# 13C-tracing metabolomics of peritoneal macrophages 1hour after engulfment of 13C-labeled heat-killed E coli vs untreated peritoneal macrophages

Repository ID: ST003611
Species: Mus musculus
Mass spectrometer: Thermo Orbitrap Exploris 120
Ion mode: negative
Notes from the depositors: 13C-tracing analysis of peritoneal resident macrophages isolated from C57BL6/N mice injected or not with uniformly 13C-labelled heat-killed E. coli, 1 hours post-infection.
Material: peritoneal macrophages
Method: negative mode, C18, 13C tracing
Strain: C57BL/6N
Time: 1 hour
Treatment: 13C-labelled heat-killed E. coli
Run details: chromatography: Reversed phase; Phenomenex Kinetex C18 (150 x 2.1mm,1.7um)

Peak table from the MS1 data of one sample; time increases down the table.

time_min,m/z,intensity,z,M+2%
2.78,758.500,9.7e4,-,-
2.78,749.532,6.2e5,-,-
2.78,305.216,1.3e5,-,-
2.78,353.138,1.1e5,-,-
2.78,271.082,1.0e5,-,-
2.78,79.957,4.7e5,-,-
2.78,249.078,1.9e5,-,-
2.78,223.028,1.8e5,-,-
2.78,339.291,1.6e5,-,-
2.78,709.463,1.6e5,2,-
2.78,259.082,1.3e5,-,-
2.78,114.020,1.3e5,-,-
2.78,779.570,8.6e4,-,-
2.79,701.532,9.2e5,-,-
2.79,239.060,3.6e5,-,-
2.79,715.610,1.9e5,-,-
2.79,397.333,1.6e5,-,-
2.79,321.211,1.4e5,-,-
2.79,131.071,1.1e5,-,-
2.79,313.079,9.4e4,-,-
2.80,185.028,3.1e5,-,-
2.80,65.014,1.1e5,-,-
2.80,696.957,1.0e5,-,-
2.80,212.979,1.0e5,-,-
2.80,213.186,1.0e5,-,-
2.80,97.579,8.7e4,-,-
2.80,738.508,5.3e5,1,-
2.80,79.957,3.9e5,-,-
2.80,389.288,2.9e5,-,-
2.80,840.576,2.0e5,1,-
2.80,203.056,1.4e5,-,-
2.80,877.509,1.3e5,-,-
2.80,450.297,1.3e5,-,-
2.80,793.580,1.3e5,-,-
2.80,178.067,1.2e5,-,-
2.80,325.179,1.1e5,-,-
2.80,381.260,1.1e5,-,-
2.80,213.113,9.4e4,-,-
2.81,473.367,1.7e5,-,-
2.81,115.076,1.1e5,-,-
2.81,505.375,1.1e5,-,-
2.81,289.129,1.3e5,-,-
2.81,98.025,1.1e5,-,-
2.81,331.140,1.1e5,-,-
2.81,278.188,8.2e4,-,-
2.82,187.134,1.5e5,-,-
2.82,814.560,1.5e5,-,-
2.82,306.201,1.3e5,-,-
2.82,255.124,1.2e5,-,-
2.82,240.077,9.8e4,-,-
2.82,389.325,7.1e5,-,-
2.82,315.145,1.4e5,-,-
2.82,688.581,1.4e5,-,-
2.82,512.290,1.3e5,-,-
2.82,822.438,1.2e5,-,-
2.82,866.591,1.1e5,-,-
2.82,118.016,1.8e5,-,-
2.82,111.929,1.7e5,-,-
2.82,185.075,1.6e5,-,-
2.82,766.516,1.3e5,-,-
2.82,408.269,1.1e5,-,-
2.82,215.129,1.1e5,-,-
2.82,580.361,8.4e4,-,-
2.82,301.166,8.3e4,-,-
2.83,862.553,3.6e5,-,-
2.83,71.014,2.9e5,-,-
2.83,160.937,2.1e5,-,-
2.83,536.406,1.7e5,-,-
2.83,445.336,1.6e5,-,-
2.83,128.010,1.6e5,-,-
2.83,446.242,1.2e5,-,-
2.83,747.479,2.1e5,-,-
2.83,365.280,1.6e5,-,-
2.83,839.564,1.5e5,-,-
2.83,728.558,1.5e5,-,-
2.83,175.061,1.3e5,-,-
2.83,752.552,1.2e5,-,-
2.83,83.050,9.9e4,-,-
2.84,293.179,6.3e5,-,-
2.84,365.247,3.6e5,-,-
2.84,433.334,2.1e5,-,-
2.84,547.422,1.9e5,-,-
2.84,389.335,1.8e5,-,-
2.84,481.302,1.5e5,-,-
2.84,756.555,1.4e5,-,-
2.84,487.346,1.4e5,-,-
2.84,337.206,2.9e5,-,-
2.84,369.268,2.1e5,-,-
2.84,160.937,2.0e5,-,-
2.84,723.497,1.1e5,-,-
2.84,224.866,9.8e4,-,-
2.85,715.610,2.5e5,1,-
2.85,728.523,1.4e5,-,-
2.85,501.362,9.9e4,-,-
2.85,395.293,8.9e4,-,-
2.85,699.516,2.1e5,-,-
2.85,199.170,1.9e5,-,-
2.85,240.077,1.6e5,-,-
2.85,481.331,1.6e5,-,-
2.85,765.507,1.6e5,-,-
2.86,305.249,6.5e5,1,-
2.87,269.249,3.0e5,-,-
2.87,332.676,1.6e5,-,-
2.87,849.597,1.4e5,-,-
2.87,389.342,1.4e5,-,-
2.87,777.564,1.1e5,-,-
2.87,442.266,1.0e5,-,-
2.87,603.448,1.0e5,-,-
2.87,327.254,2.7e5,-,-
2.87,369.269,1.6e5,-,-
2.87,425.364,1.4e5,-,-
2.87,185.046,1.1e5,-,-
2.87,321.211,1.1e5,-,-
2.87,585.361,1.0e5,-,-
2.87,597.350,8.9e4,-,-
2.87,447.351,8.2e4,-,-
2.87,790.597,7.9e4,-,-
2.88,701.514,1.2e5,-,-
2.88,116.939,1.1e5,-,-
2.88,772.988,1.0e5,-,-
2.88,353.137,9.9e4,-,-
2.88,265.143,9.1e4,-,-
2.88,764.524,2.9e5,-,-
2.88,169.087,1.6e5,-,-
2.88,174.049,1.3e5,-,-
2.88,808.514,1.2e5,-,-
2.88,224.866,1.1e5,-,-
2.88,269.103,1.1e5,-,-
2.88,213.186,9.6e4,-,-
2.88,145.087,9.2e4,-,-
2.89,129.019,8.8e5,-,-
2.89,460.355,1.6e5,-,-
2.89,136.863,1.5e5,-,-
2.89,612.385,1.5e5,-,-
2.89,558.402,9.5e4,-,-
2.89,864.576,7.9e4,-,-
2.89,267.233,6.6e5,1,-
2.89,381.338,6.0e5,1,-
2.89,178.067,1.1e5,-,-
2.89,730.539,9.2e4,-,-
2.90,160.937,2.1e5,-,-
2.90,597.529,1.7e5,-,-
2.90,765.527,1.6e5,-,-
2.90,417.314,1.5e5,-,-
2.90,202.970,1.1e5,-,-
2.90,329.161,1.1e5,-,-
2.90,539.326,1.1e5,-,-
2.91,681.480,1.3e5,-,-
2.91,285.134,1.2e5,-,-
2.91,233.103,9.3e4,-,-
2.91,821.566,1.6e5,-,-
2.91,849.598,1.3e5,-,-
2.91,66.010,1.2e5,-,-
2.91,793.535,9.5e4,-,-
2.91,792.530,8.8e4,-,-
2.91,764.543,8.1e4,-,-
2.91,366.221,2.5e5,-,-
2.91,805.616,1.9e5,-,-
2.91,294.183,1.4e5,-,-
2.91,688.492,1.3e5,-,-
2.91,383.317,1.3e5,-,-
2.91,446.170,1.1e5,-,-
2.91,189.040,1.1e5,-,-
2.91,367.232,1.0e5,-,-
2.91,160.038,1.0e5,-,-
2.91,255.124,9.3e4,-,-
2.91,603.448,8.8e4,-,-
2.92,597.368,1.3e5,-,-
2.92,772.529,1.3e5,-,-
2.92,215.129,1.2e5,-,-
2.92,446.241,1.1e5,-,-
2.92,240.077,1.0e5,-,-
2.92,241.145,1.0e5,-,-
2.92,538.387,1.5e5,-,-
2.92,796.546,1.2e5,-,-
2.92,222.125,1.2e5,-,-
2.92,501.434,1.1e5,-,-
2.92,136.893,1.1e5,-,-
2.92,759.538,9.7e4,-,-
2.93,97.328,3.1e5,-,-
2.93,238.092,2.5e5,-,-
2.93,389.283,1.7e5,-,-
2.93,365.252,1.4e5,-,-
2.93,183.066,1.3e5,-,-
2.93,136.965,1.3e5,-,-
2.93,299.259,1.3e5,-,-
2.93,112.052,1.2e5,-,-
2.93,389.347,9.8e4,-,-
2.93,235.137,9.3e4,-,-
2.93,79.957,4.6e5,-,-
2.93,726.507,1.5e5,-,-
2.93,822.438,1.3e5,-,-
2.93,367.216,1.2e5,-,-
2.93,832.513,1.2e5,-,-
2.93,755.527,1.2e5,-,-
2.93,672.498,1.1e5,-,-
2.93,285.098,1.0e5,-,-
2.93,315.254,8.2e4,-,-
2.94,887.565,3.1e5,-,-
2.94,715.492,1.8e5,-,-
2.94,595.370,1.1e5,-,-
2.94,305.249,2.1e5,-,-
2.94,369.268,1.7e5,-,-
2.95,389.326,6.5e5,-,-
2.95,365.280,1.5e5,-,-
2.95,284.290,3.3e5,-,-
2.95,888.569,1.7e5,-,-
2.95,389.336,1.6e5,-,-
2.95,473.367,1.3e5,-,-
2.95,213.113,1.1e5,-,-
2.95,844.607,1.0e5,-,-
2.95,125.061,9.7e4,-,-
2.95,805.579,9.4e4,-,-
2.96,331.264,5.4e5,-,-
2.96,79.957,3.8e5,-,-
2.96,259.082,1.5e5,-,-
2.96,117.933,1.5e5,-,-
2.96,227.129,1.4e5,-,-
2.96,337.185,1.2e5,-,-
2.96,365.138,1.1e5,-,-
2.96,245.067,9.2e4,-,-
2.96,450.297,1.8e5,-,-
2.96,183.012,1.4e5,-,-
2.96,182.009,1.2e5,-,-
2.96,597.350,1.4e5,-,-
2.96,282.283,1.4e5,-,-
2.96,130.957,1.2e5,-,-
2.96,160.070,1.1e5,-,-
2.97,237.100,4.3e5,-,-
2.97,688.581,1.1e5,-,-
2.97,387.294,1.1e5,-,-
2.97,136.965,1.3e5,-,-
2.97,765.528,1.1e5,-,-
2.97,196.843,1.0e5,-,-
2.97,793.535,9.8e4,-,-
2.98,421.226,1.0e5,-,-
2.98,283.137,1.0e5,-,-
2.98,242.176,2.4e5,-,-
2.98,366.222,2.0e5,-,-
2.98,512.290,1.8e5,-,-
2.98,305.216,1.5e5,-,-
2.98,294.183,1.4e5,-,-
2.98,290.775,1.4e5,-,-
2.98,332.676,9.8e4,-,-
2.98,761.535,9.6e4,-,-
2.99,239.060,1.1e5,-,-
2.99,103.004,1.0e5,-,-
2.99,341.270,4.9e5,-,-
2.99,866.592,1.7e5,-,-
2.99,325.167,1.2e5,-,-
2.99,114.020,1.1e5,-,-
2.99,145.087,9.9e4,-,-
3.00,820.604,1.6e5,-,-
3.00,585.360,1.5e5,-,-
3.00,612.385,1.3e5,-,-
3.00,475.382,1.2e5,-,-
3.00,766.516,1.1e5,-,-
3.00,283.119,1.0e5,-,-
3.00,367.270,3.9e5,-,-
3.00,160.937,2.6e5,-,-
3.00,314.168,1.7e5,-,-
3.00,365.252,1.4e5,-,-
3.00,603.448,1.2e5,-,-
3.00,733.503,1.1e5,-,-
3.00,817.579,1.0e5,-,-
3.00,876.507,1.8e5,-,-
3.00,111.929,1.5e5,-,-
3.00,185.155,1.1e5,-,-
3.00,241.574,8.7e4,-,-
3.00,800.454,8.4e4,-,-
3.00,539.326,8.0e4,-,-
3.01,389.296,5.1e5,-,-
3.01,321.210,1.5e5,-,-
3.01,389.338,1.4e5,-,-
3.01,780.569,1.2e5,-,-
3.01,329.161,1.1e5,-,-
3.01,369.301,1.0e5,-,-
3.01,99.009,8.2e4,-,-
3.01,790.537,4.1e5,1,-
3.01,203.056,1.6e5,-,-
3.01,389.273,1.6e5,-,-
3.01,187.134,1.5e5,-,-
3.01,171.048,1.2e5,-,-
3.01,672.497,1.1e5,-,-
3.01,271.082,1.0e5,-,-
3.01,267.233,9.2e4,-,-
3.01,597.350,8.2e4,-,-
3.02,116.926,8.7e5,-,-
3.02,725.532,2.4e5,-,-
3.02,312.299,2.2e5,-,-
3.02,436.283,1.7e5,-,-
3.02,824.577,1.7e5,-,-
3.02,299.114,1.1e5,-,-
3.02,185.046,9.3e4,-,-
3.02,411.348,8.9e4,-,-
3.02,79.957,3.5e5,-,-
3.02,369.268,1.5e5,-,-
3.02,306.201,1.5e5,-,-
3.02,633.459,1.4e5,-,-
3.02,337.185,1.3e5,-,-
3.02,315.181,1.1e5,-,-
3.03,313.239,1.1e5,-,-
3.03,641.591,2.5e5,1,-
3.04,389.326,4.7e5,-,-
3.05,653.459,7.5e5,-,-
3.05,485.271,6.5e5,-,-
3.05,669.299,2.5e5,-,-
3.05,160.937,2.3e5,-,-
3.05,287.150,1.7e5,-,-
3.05,715.511,1.5e5,-,-
3.05,747.518,1.3e5,-,-
3.05,241.145,1.2e5,-,-
3.05,123.902,9.8e4,-,-
3.05,561.438,6.5e5,-,-
3.05,337.236,5.5e5,-,-
3.05,135.971,5.1e5,-,-
3.05,487.268,3.1e5,-,-
3.05,443.260,2.5e5,-,-
3.05,315.254,2.0e5,-,-
3.05,446.171,1.8e5,-,-
3.05,468.282,1.7e5,-,-
3.05,175.874,1.6e5,-,-
3.05,315.145,1.6e5,-,-
3.05,755.526,1.4e5,-,-
3.05,731.436,1.4e5,-,-
3.05,240.081,1.1e5,-,-
3.05,381.260,1.0e5,-,-
3.05,291.210,8.2e5,1,39
3.05,441.263,4.5e5,-,-
3.05,94.981,3.6e5,-,-
3.05,596.348,3.2e5,-,-
3.05,807.603,3.0e5,-,-
3.05,369.259,3.0e5,-,-
3.05,271.287,3.0e5,-,-
3.05,134.897,2.1e5,-,-
3.05,563.248,2.0e5,-,-
3.05,138.890,1.7e5,-,-
3.05,140.986,1.6e5,-,-
3.05,276.054,1.5e5,-,-
3.05,269.280,1.4e5,-,-
3.05,245.067,1.4e5,-,-
3.05,171.048,1.4e5,-,-
3.05,914.584,1.3e5,-,-
3.05,289.129,1.1e5,-,-
3.05,214.969,1.1e5,-,-
3.05,397.164,1.1e5,-,-
3.05,164.021,1.0e5,-,-
3.05,309.111,9.9e4,-,-
3.05,294.183,9.6e4,-,-
3.06,159.939,9.9e5,-,-
3.06,495.318,8.8e5,1,-
3.06,355.158,8.4e5,-,-
3.06,65.170,4.7e5,-,-
3.06,533.455,3.9e5,-,-
3.06,789.592,2.8e5,1,-
3.06,421.148,2.6e5,-,-
3.06,570.331,2.3e5,-,-
3.06,148.953,2.0e5,-,-
3.06,409.163,1.9e5,-,-
3.06,341.206,1.8e5,-,-
3.06,313.192,1.8e5,-,-
3.06,621.404,1.8e5,-,-
3.06,741.508,1.7e5,-,-
3.06,227.015,1.6e5,-,-
3.06,174.049,1.5e5,-,-
3.06,162.914,1.4e5,-,-
3.06,323.220,1.4e5,-,-
3.06,317.161,1.2e5,-,-
3.06,315.181,1.2e5,-,-
3.06,295.137,1.2e5,-,-
3.06,295.095,1.1e5,-,-
3.06,285.134,9.4e4,-,-
3.06,614.358,5.9e5,1,-
3.06,429.214,3.8e5,-,-
3.06,79.957,3.7e5,-,-
3.06,588.528,3.3e5,-,-
3.06,199.007,2.5e5,-,-
3.06,110.976,2.5e5,-,-
3.06,897.813,2.2e5,1,-
3.06,168.989,2.2e5,-,-
3.06,515.282,2.0e5,-,-
3.06,797.533,1.8e5,-,-
3.06,128.010,1.8e5,-,-
3.06,261.985,1.8e5,-,-
3.06,663.506,1.8e5,-,-
3.06,130.957,1.6e5,-,-
3.06,126.905,1.5e5,-,-
3.06,766.517,1.2e5,-,-
3.06,299.187,1.2e5,-,-
3.06,146.383,9.9e4,-,-
3.06,91.317,8.9e4,-,-
3.06,395.148,8.7e4,-,-
3.07,180.034,8.4e5,-,-
3.07,160.937,2.8e5,-,-
3.07,562.440,2.6e5,-,-
3.07,913.581,2.0e5,-,-
3.07,557.497,1.9e5,-,-
3.07,369.268,1.5e5,-,-
3.07,837.547,1.2e5,-,-
3.07,747.981,1.2e5,-,-
